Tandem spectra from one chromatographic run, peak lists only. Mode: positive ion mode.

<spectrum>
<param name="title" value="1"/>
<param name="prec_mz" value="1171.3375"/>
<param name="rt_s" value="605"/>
<mass>299.0597 355.0713 429.0896 623.5065 625.5211 649.5173 651.5349 669.4892 697.5148 951.7424 953.7633 970.7838 1128.3153 1171.3389</mass>
<ab>35 72 74 100 239 80 63 27 32 250 59 1000 434 87</ab>
</spectrum>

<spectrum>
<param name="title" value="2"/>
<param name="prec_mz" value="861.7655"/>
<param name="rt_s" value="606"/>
<mass>59.0630 537.4814 549.4872 559.4724 561.4866 563.4978 573.4830 575.5017 585.4877 599.5028 601.5150 841.7231 858.7543 861.7584</mass>
<ab>100 61 49 95 271 73 88 121 80 162 221 88 823 1000</ab>
</spectrum>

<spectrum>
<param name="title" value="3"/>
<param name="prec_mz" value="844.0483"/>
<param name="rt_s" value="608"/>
<mass>261.2193 499.4500 509.4602 523.4659 537.4789 549.4893 551.5018 573.4886 575.5123 601.5182 782.5673 782.7244 811.7188 829.7275</mass>
<ab>35 21 46 27 32 35 82 271 27 41 197 81 91 1000</ab>
</spectrum>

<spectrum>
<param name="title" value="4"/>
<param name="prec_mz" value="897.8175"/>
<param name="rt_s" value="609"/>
<mass>287.2375 313.2747 337.2747 575.5040 576.5065 577.5195 578.5217 597.4867 598.4908 599.5042 600.5068 623.5034 624.5068 880.7477</mass>
<ab>84 108 76 918 1000 268 299 75 85 214 276 282 402 476</ab>
</spectrum>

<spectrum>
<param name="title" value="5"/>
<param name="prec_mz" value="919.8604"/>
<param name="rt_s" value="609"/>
<mass>575.5008 576.5074 578.5212 589.5119 599.5023 601.5153 613.5167 615.5339 623.5050 624.5069 651.5333 893.7617 897.7698 910.7831</mass>
<ab>100 132 54 59 72 49 191 62 56 50 59 143 225 1000</ab>
</spectrum>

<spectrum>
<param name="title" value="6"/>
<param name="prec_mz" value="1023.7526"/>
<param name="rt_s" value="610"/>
<mass>195.0353 623.5015 625.5238 627.5345 649.5146 651.5296 699.5280 948.8024 948.8530 955.7700 963.8187 972.8004 977.7571 977.8289</mass>
<ab>214 57 56 219 38 70 81 39 21 57 54 909 1000 71</ab>
</spectrum>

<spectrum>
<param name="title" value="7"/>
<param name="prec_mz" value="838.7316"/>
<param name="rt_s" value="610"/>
<mass>184.0729 509.4568 521.4586 523.4714 535.4719 537.4877 549.4879 551.5023 563.5009 577.5156 806.2039 808.5825 808.7355 838.7375</mass>
<ab>67 183 61 74 468 262 375 125 221 69 25 268 1000 429</ab>
</spectrum>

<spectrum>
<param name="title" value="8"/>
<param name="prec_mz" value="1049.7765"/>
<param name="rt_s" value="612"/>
<mass>195.0355 953.7609 954.7606 1049.7720</mass>
<ab>361 137 1000 226</ab>
</spectrum>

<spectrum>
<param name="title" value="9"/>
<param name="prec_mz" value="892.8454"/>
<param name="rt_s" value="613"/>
<mass>525.4662 543.4803 597.4907 599.5033 601.5222 603.5363 625.5269 863.7504 881.7601 892.8467</mass>
<ab>25 25 24 156 41 33 21 51 1000 70</ab>
</spectrum>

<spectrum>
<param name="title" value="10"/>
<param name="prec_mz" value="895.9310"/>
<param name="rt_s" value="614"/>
<mass>262.2542 577.5167 599.5019 605.5491 881.7579 892.7449 892.8408</mass>
<ab>22 23 49 26 529 1000 95</ab>
</spectrum>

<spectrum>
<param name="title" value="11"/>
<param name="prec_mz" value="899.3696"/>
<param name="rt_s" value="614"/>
<mass>261.2218 263.2375 337.2741 339.2897 575.5029 597.4871 599.5009 600.5093 601.5162 602.5248 603.5323 625.5183 863.7493 881.7580</mass>
<ab>33 59 36 40 125 154 918 43 1000 68 320 135 71 525</ab>
</spectrum>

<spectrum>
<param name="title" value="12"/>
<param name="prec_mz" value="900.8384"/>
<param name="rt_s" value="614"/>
<mass>576.5070 577.5107 598.4910 599.5012 600.5054 601.5114 602.5203 603.5240 604.5383 605.5402 626.5216 627.5265 865.7563 883.7647</mass>
<ab>78 77 92 395 606 1000 797 811 192 182 77 96 92 670</ab>
</spectrum>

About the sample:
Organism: Rattus norvegicus
Study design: Rats received bilateral rotator cuff tears of the supraspinatus muscle. Muscle lipidomes were profiled at 0, 10, 30 and 60 days after surgery to follow changes over time.
Preparation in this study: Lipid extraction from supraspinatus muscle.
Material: supraspinatus muscle
Time: 30 days after surgery
Health: rotator cuff tear
Setting: left shoulder
Study: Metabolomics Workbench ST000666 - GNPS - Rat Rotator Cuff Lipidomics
